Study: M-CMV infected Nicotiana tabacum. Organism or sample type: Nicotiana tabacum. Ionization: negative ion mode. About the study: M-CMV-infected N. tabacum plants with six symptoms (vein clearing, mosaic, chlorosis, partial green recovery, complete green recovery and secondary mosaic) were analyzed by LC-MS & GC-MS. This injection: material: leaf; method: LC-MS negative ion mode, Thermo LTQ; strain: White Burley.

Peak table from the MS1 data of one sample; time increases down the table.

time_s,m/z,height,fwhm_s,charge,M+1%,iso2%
324,400.6,3.1e3,6,-,-,-
324,885.8,3.0e3,2,-,-,-
324,515.4,2.2e3,4,-,-,-
324,319.5,2.1e3,5,-,-,-
324,497.5,1.7e3,9,-,-,-
324,128.2,1.5e3,12,-,-,-
324,678.7,1.4e3,3,-,-,-
324,787.6,1.1e3,8,-,-,-
324,864.4,1.0e3,5,-,-,-
324,334.5,5.2e3,4,-,-,-
324,609.3,3.5e3,3,-,-,-
324,187.2,3.3e3,10,-,-,-
324,407.4,3.2e3,10,-,-,-
324,723.0,2.5e3,3,-,-,-
324,755.4,2.2e3,2,-,-,-
324,412.7,1.7e3,3,-,-,-
324,408.4,1.6e3,3,-,-,-
324,668.2,1.5e3,4,-,-,-
324,944.6,1.5e3,6,-,-,-
324,523.4,1.4e3,6,-,-,-
324,136.0,1.1e3,4,-,-,-
324,787.0,1.1e3,3,-,-,-
324,162.1,9.3e2,4,-,-,-
324,116.1,9.1e2,3,-,-,-
324,746.5,8.3e2,4,-,-,-
325,529.5,4.2e3,3,-,-,-
325,292.7,2.9e3,3,-,-,-
325,811.6,2.2e3,3,-,-,-
325,744.8,1.5e3,3,-,-,-
325,985.7,1.1e3,7,-,-,-
325,639.7,3.7e3,3,-,-,-
325,626.6,2.7e3,2,-,-,-
325,625.7,2.1e3,10,-,-,-
325,651.4,2.1e3,6,-,-,-
325,836.8,2.0e3,6,-,-,-
325,971.3,1.6e3,5,-,-,-
325,892.7,1.6e3,6,-,-,-
325,769.8,1.4e3,5,-,-,-
325,999.5,1.3e3,3,-,-,-
325,424.5,1.2e3,6,-,-,-
